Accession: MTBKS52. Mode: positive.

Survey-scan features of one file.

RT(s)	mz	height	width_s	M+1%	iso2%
478	111.986	2.3e1	8	-	-
479	258.881	1.1e1	6	-	-
479	275.891	5.1e0	3	-	-
479	110.527	3.0e0	4	-	-
479	119.960	2.0e0	4	-	-
479	139.987	2.0e1	8	-	-
479	557.180	5.1e0	4	-	-
479	100.019	3.0e0	4	-	-
480	569.307	2.0e0	4	-	-
480	100.508	1.7e1	5	-	-
480	112.962	1.4e1	18	-	-
480	236.938	1.2e1	5	-	-
480	303.886	1.0e1	8	-	-
481	158.005	1.6e1	5	-	-
482	100.956	2.0e0	4	-	-
483	169.985	1.6e1	6	-	-
483	169.981	2.3e1	8	-	-
483	114.974	1.5e1	5	-	-
483	117.968	9.1e0	4	-	-
484	126.962	7.1e0	4	-	-
485	241.883	1.5e1	5	-	-
485	417.253	3.0e0	4	-	-
485	273.169	2.0e0	5	-	-
486	154.992	2.1e1	7	-	-
486	275.886	9.1e0	5	-	-
486	111.981	2.1e1	5	-	-
486	140.997	9.8e0	2	-	-
486	485.291	7.1e0	9	-	-
487	100.017	4.1e0	4	-	-
487	284.907	4.1e0	7	-	-
488	111.527	1.3e1	4	-	-
488	110.522	3.0e0	8	-	-
488	163.991	2.0e0	5	-	-
489	127.987	4.1e0	4	-	-
489	468.299	3.0e0	4	-	-
489	158.005	1.7e1	6	-	-
490	153.999	5.6e0	3	-	-
491	139.992	1.8e1	7	-	-
492	114.972	1.1e1	12	-	-
493	241.883	1.8e1	5	-	-
493	153.000	2.0e0	5	-	-
494	176.975	7.1e0	4	-	-
494	100.013	5.1e0	4	-	-
494	228.201	2.5e1	8	-	-
494	115.967	2.1e1	17	-	-
494	250.182	6.1e0	5	-	-
494	147.963	4.1e0	3	-	-
495	159.967	1.6e1	5	-	-
495	149.958	9.1e0	4	-	-
495	143.962	1.5e1	5	-	-
495	243.885	4.1e0	4	-	-
496	139.993	1.6e1	4	-	-
496	129.956	6.1e0	5	-	-
497	111.985	2.6e1	7	-	-
497	241.891	1.8e1	6	-	-
498	102.024	1.0e1	4	-	-
498	101.505	6.1e0	3	-	-
498	275.899	6.1e0	6	-	-
499	1468.925	4.1e0	4	-	-
500	130.013	7.1e0	4	-	-
500	1279.283	3.0e0	5	-	-
501	160.975	4.1e0	5	-	-
501	158.007	1.6e1	3	-	-
501	467.297	9.1e0	5	-	-
501	125.969	6.1e0	7	-	-
502	112.957	1.9e1	5	-	-
502	114.976	1.1e1	4	-	-
502	102.091	4.1e0	5	-	-
503	176.980	7.8e0	6	-	-
503	100.008	4.1e0	5	-	-
504	142.967	6.1e0	5	-	-
504	449.262	6.1e0	5	-	-
504	111.520	1.9e1	7	-	-
504	154.987	1.7e1	5	-	-
504	113.019	9.3e0	6	-	-
506	113.016	9.1e0	13	-	-
506	199.986	7.1e0	5	-	-
506	149.027	2.0e0	4	-	-
506	115.966	1.8e1	6	-	-
506	228.207	9.1e0	4	-	-
507	139.991	2.2e1	14	-	-
507	241.884	1.6e1	4	-	-
507	126.968	8.0e0	3	-	-
507	144.982	6.1e0	6	-	-
508	110.018	2.3e1	4	-	-
508	241.892	2.2e1	9	-	-
508	149.958	7.1e0	6	-	-
509	143.962	1.3e1	6	-	-
509	101.070	4.1e0	5	-	-
509	154.995	2.4e1	10	-	-
509	115.972	1.7e1	3	-	-
509	303.890	9.1e0	4	-	-
509	224.007	3.0e0	3	-	-
511	115.967	2.2e1	4	-	-
511	145.936	1.7e1	3	-	-
511	127.967	6.1e0	3	-	-
512	165.986	7.1e0	6	-	-
512	201.012	6.1e0	4	-	-
512	139.023	4.1e0	9	-	-
513	169.977	1.9e1	7	-	-
513	163.987	3.0e0	4	-	-
513	241.885	1.7e1	4	-	-
513	159.971	1.5e1	4	-	-
514	111.990	2.1e1	5	-	-
514	101.005	3.0e0	3	-	-
515	127.972	5.1e0	5	-	-
515	140.998	1.0e1	4	-	-
515	1465.044	2.0e0	4	-	-
516	109.020	2.0e0	4	-	-
517	176.985	6.1e0	4	-	-
518	110.523	7.1e0	6	-	-
518	242.896	6.1e0	4	-	-
518	153.002	5.1e0	5	-	-
518	159.967	1.5e1	6	-	-
518	417.241	7.1e0	3	-	-
518	153.991	7.1e0	6	-	-
518	101.075	4.1e0	4	-	-
519	125.968	6.1e0	5	-	-
519	102.513	4.1e0	4	-	-
519	111.525	1.4e1	4	-	-
519	213.900	5.1e0	5	-	-
520	115.971	1.6e1	11	-	-
520	165.984	5.1e0	3	-	-
520	114.967	8.1e0	3	-	-
521	159.974	1.2e1	8	-	-
521	100.012	5.1e0	4	-	-
521	295.892	2.0e0	2	-	-
521	184.991	1.7e1	12	-	-
522	111.521	1.4e1	5	-	-
522	117.961	7.2e0	4	-	-
522	101.510	3.0e0	4	-	-
522	102.950	2.0e0	3	-	-
522	117.939	7.1e0	3	-	-
522	217.870	3.0e0	4	-	-
523	102.015	7.1e0	5	-	-
523	129.954	4.1e0	4	-	-
525	101.071	5.1e0	4	-	-
525	100.012	8.1e0	5	-	-
526	159.969	1.7e1	4	-	-
526	143.962	1.4e1	4	-	-
526	100.510	2.2e1	39	-	-
526	142.958	7.1e0	4	-	-
526	102.032	5.1e0	4	-	-
526	116.981	3.0e0	4	-	-
526	111.947	3.0e0	4	-	-
527	242.889	6.1e0	5	-	-
527	137.995	4.1e0	6	-	-
527	313.928	3.0e0	6	-	-
528	147.976	6.1e0	3	-	-
528	110.511	5.1e0	5	-	-
529	245.863	3.0e0	5	-	-
529	115.965	1.8e1	5	-	-
529	158.004	1.7e1	5	-	-
530	147.938	4.1e0	6	-	-
530	171.995	1.4e1	2	-	-
531	154.989	2.5e1	7	-	-
531	165.989	9.1e0	3	-	-
531	167.991	3.0e0	6	-	-
531	102.518	2.0e0	4	-	-
531	145.934	1.1e1	3	-	-
531	112.519	8.1e0	3	-	-
531	185.994	4.1e0	4	-	-
532	182.992	1.8e1	6	-	-
532	151.954	3.0e0	5	-	-
533	115.968	1.9e1	8	-	-
533	126.958	7.1e0	3	-	-
533	101.009	4.1e0	4	-	-
534	113.019	1.2e1	7	-	-
534	142.961	8.1e0	4	-	-
534	117.931	6.1e0	5	-	-
534	102.098	5.1e0	6	-	-
534	101.016	3.0e0	5	-	-
535	111.523	1.7e1	18	-	-
535	111.518	1.9e1	3	-	-
535	112.955	1.2e1	5	-	-
536	137.987	9.8e0	4	-	-
536	102.033	4.1e0	3	-	-
536	117.940	6.1e0	5	-	-
537	195.910	3.0e0	3	-	-
537	427.159	2.0e0	4	-	-
538	112.962	1.5e1	4	-	-
538	245.888	5.1e0	5	-	-
538	102.129	4.1e0	3	-	-
538	119.053	7.1e0	6	-	-
539	139.991	2.2e1	23	-	-
539	113.012	1.1e1	3	-	-
539	124.962	6.1e0	4	-	-
539	1967.925	2.0e0	3	-	-
539	404.204	2.7e1	3	-	-
539	243.897	9.1e0	4	-	-
539	222.049	3.0e0	6	-	-
540	389.196	2.3e1	7	-	-
540	241.889	1.9e1	4	-	-
540	158.011	1.5e1	5	-	-
540	114.976	8.8e0	4	-	-
540	140.957	7.1e0	7	-	-
540	121.067	3.7e1	9	-	-
540	488.278	1.6e1	3	-	-
540	114.969	7.0e0	6	-	-
540	187.966	6.1e0	3	-	-
540	110.519	6.1e0	3	-	-
540	101.009	4.1e0	5	-	-
541	153.985	9.5e0	5	-	-
541	126.959	6.1e0	5	-	-
541	287.895	4.1e0	4	-	-
541	430.234	4.1e0	4	-	-
541	265.127	3.0e0	4	-	-
542	404.215	3.5e1	5	-	-
542	389.183	2.3e1	4	-	-
542	154.988	1.7e1	4	-	-
542	165.989	1.0e1	6	-	-
542	130.014	9.3e0	4	-	-
542	137.960	3.0e0	5	-	-
542	303.884	7.3e0	5	-	-
542	102.092	6.1e0	5	-	-
543	159.965	1.5e1	7	-	-
543	446.263	3.0e0	4	-	-
543	168.984	3.0e0	5	-	-
543	137.975	1.0e1	4	-	-
543	199.995	6.2e0	3	-	-
544	139.992	2.0e1	4	-	-
544	127.969	4.1e0	4	-	-
544	170.973	3.0e0	4	-	-
545	112.958	1.3e1	5	-	-
545	187.975	3.0e0	6	-	-
545	115.969	1.8e1	11	-	-
545	487.110	1.1e1	6	-	-
546	169.978	1.9e1	7	-	-
546	236.945	6.1e0	4	-	-
546	121.070	2.7e1	5	-	-
546	113.021	1.0e1	7	-	-
547	267.126	2.0e1	7	-	-
547	110.020	3.5e1	25	-	-
547	404.211	2.2e1	9	-	-
547	267.120	1.7e1	6	-	-
547	488.267	1.4e1	3	-	-
547	430.219	3.0e0	3	-	-
548	149.957	7.1e0	3	-	-
548	112.963	1.7e1	3	-	-
548	117.938	1.1e1	2	-	-
549	433.249	2.4e1	6	-	-
549	184.986	1.1e1	5	-	-
549	275.888	6.1e0	4	-	-
549	244.022	3.0e0	5	-	-
549	124.958	6.1e0	4	-	-
549	138.978	5.1e0	4	-	-
549	127.961	4.1e0	4	-	-
549	101.968	3.0e0	4	-	-
550	158.004	1.8e1	10	-	-
550	236.934	5.1e0	5	-	-
550	202.991	2.0e0	4	-	-
550	176.971	6.1e0	3	-	-
551	171.995	1.5e1	7	-	-
551	130.013	1.1e1	6	-	-
551	160.976	3.0e0	4	-	-
552	409.174	3.6e1	5	-	-
552	145.929	1.3e1	7	-	-
552	102.092	8.1e0	4	-	-
552	147.077	6.1e0	4	-	-
552	139.993	2.3e1	5	-	-
552	149.024	5.1e0	5	-	-
553	159.968	1.6e1	7	-	-
553	110.520	5.1e0	5	-	-
553	168.002	4.1e0	2	-	-
553	1743.974	2.0e0	4	-	-
553	126.962	8.2e0	9	-	-
553	101.511	5.1e0	6	-	-
553	138.982	4.1e0	5	-	-
553	100.961	3.0e0	6	-	-
554	115.968	1.9e1	4	-	-
554	113.018	1.0e1	5	-	-
554	467.266	9.1e0	5	-	-
554	101.067	5.5e0	2	-	-
554	277.201	5.1e0	3	-	-
554	111.986	2.1e1	11	-	-
554	114.970	1.3e1	5	-	-
554	475.270	1.1e1	6	-	-
555	182.987	1.0e1	4	-	-
555	474.260	2.8e1	4	-	-
555	105.074	2.8e1	6	-	-
555	241.889	2.2e1	8	-	-
555	389.204	1.2e1	3	-	-
555	100.013	9.0e0	8	-	-
556	156.968	1.1e1	6	-	-
556	275.899	5.1e0	3	-	-
556	117.964	1.0e1	4	-	-
556	160.962	3.0e0	4	-	-
556	424.827	2.0e0	3	-	-
557	121.067	1.8e1	4	-	-
557	486.101	6.1e0	3	-	-
557	182.976	1.6e1	4	-	-
557	101.073	5.1e0	3	-	-
557	446.261	2.0e0	5	-	-
558	169.984	2.3e1	4	-	-
558	124.959	7.1e0	3	-	-
559	158.005	1.6e1	6	-	-
559	143.960	1.5e1	9	-	-
559	102.013	6.1e0	4	-	-
559	358.817	2.0e0	6	-	-
559	131.934	2.0e0	4	-	-
560	112.961	1.7e1	5	-	-
561	127.968	6.1e0	3	-	-
561	151.986	2.4e0	6	-	-
562	115.965	1.7e1	9	-	-
562	112.515	9.1e0	5	-	-
562	102.028	4.1e0	4	-	-
562	114.017	2.0e0	8	-	-
563	387.184	7.1e0	3	-	-
563	111.982	2.6e1	6	-	-
563	111.521	2.1e1	16	-	-
563	154.994	2.0e1	6	-	-
563	410.792	3.0e0	4	-	-
564	111.986	2.3e1	7	-	-
564	138.969	5.1e0	5	-	-
564	187.959	4.1e0	3	-	-
565	100.016	7.1e0	4	-	-
565	153.991	9.1e0	6	-	-
565	101.509	4.3e0	4	-	-
565	124.966	3.0e0	5	-	-
566	143.963	1.9e1	7	-	-
566	112.519	1.3e1	6	-	-
566	235.178	3.0e0	4	-	-
566	258.888	1.3e1	5	-	-
566	112.962	1.1e1	5	-	-
567	273.165	4.1e0	4	-	-
567	113.019	9.9e0	16	-	-
568	163.990	5.1e0	7	-	-
569	112.959	2.1e1	4	-	-
569	159.971	1.5e1	6	-	-
569	112.519	1.3e1	6	-	-
570	169.980	1.9e1	5	-	-
570	200.000	6.1e0	3	-	-
571	100.511	2.5e1	22	-	-
572	111.987	2.3e1	5	-	-
572	117.960	8.2e0	4	-	-
572	102.028	8.1e0	4	-	-
573	139.990	2.1e1	7	-	-
573	282.226	3.0e0	5	-	-
574	110.523	5.4e0	4	-	-
574	114.011	3.4e0	5	-	-
575	145.939	1.3e1	4	-	-
575	199.996	7.1e0	8	-	-
575	184.988	1.4e1	9	-	-
575	149.955	8.1e0	3	-	-
575	149.028	4.1e0	5	-	-
575	102.123	3.0e0	4	-	-
576	154.988	1.5e1	3	-	-
576	171.153	5.1e0	2	-	-
576	245.888	4.4e0	5	-	-
576	112.842	2.0e0	5	-	-
576	156.966	8.1e0	4	-	-
577	115.967	2.6e1	10	-	-
577	243.885	1.0e1	7	-	-
577	126.968	5.1e0	7	-	-
577	111.519	1.4e1	4	-	-
577	141.000	7.1e0	4	-	-
578	111.983	2.2e1	7	-	-
579	171.998	1.4e1	7	-	-
581	100.510	2.8e1	33	-	-
581	147.968	8.1e0	2	-	-
584	113.013	1.4e1	3	-	-
584	101.504	6.1e0	7	-	-
585	130.004	6.5e0	4	-	-
585	306.893	4.1e0	3	-	-
586	159.971	1.7e1	2	-	-
586	201.015	9.1e0	3	-	-
586	274.870	5.1e0	5	-	-
586	149.934	2.0e0	3	-	-
587	102.021	6.1e0	4	-	-
587	143.960	1.8e1	4	-	-
587	183.077	5.5e0	4	-	-
588	140.957	7.2e0	4	-	-
588	256.924	4.1e0	5	-	-
588	115.969	2.0e1	10	-	-
589	169.981	1.3e1	5	-	-
589	130.011	1.2e1	5	-	-
589	114.976	1.1e1	6	-	-
590	182.984	2.4e1	6	-	-
590	187.970	7.1e0	5	-	-
590	101.072	6.1e0	7	-	-
590	138.980	6.1e0	4	-	-
590	102.130	4.1e0	3	-	-
591	112.519	1.1e1	7	-	-
592	143.960	1.6e1	5	-	-
592	109.520	5.1e0	5	-	-
592	116.983	4.1e0	4	-	-
593	117.958	1.2e1	5	-	-
593	126.958	5.1e0	3	-	-
593	258.888	1.1e1	4	-	-
593	139.027	4.7e0	3	-	-
593	199.973	4.1e0	3	-	-
593	171.158	4.1e0	4	-	-
594	415.222	1.5e1	3	-	-
594	158.003	1.3e1	2	-	-
594	137.970	3.0e0	4	-	-
594	110.020	3.5e1	49	-	-
594	100.011	1.2e1	5	-	-
594	185.992	5.1e0	4	-	-
595	275.907	6.1e0	4	-	-
595	124.949	3.0e0	5	-	-
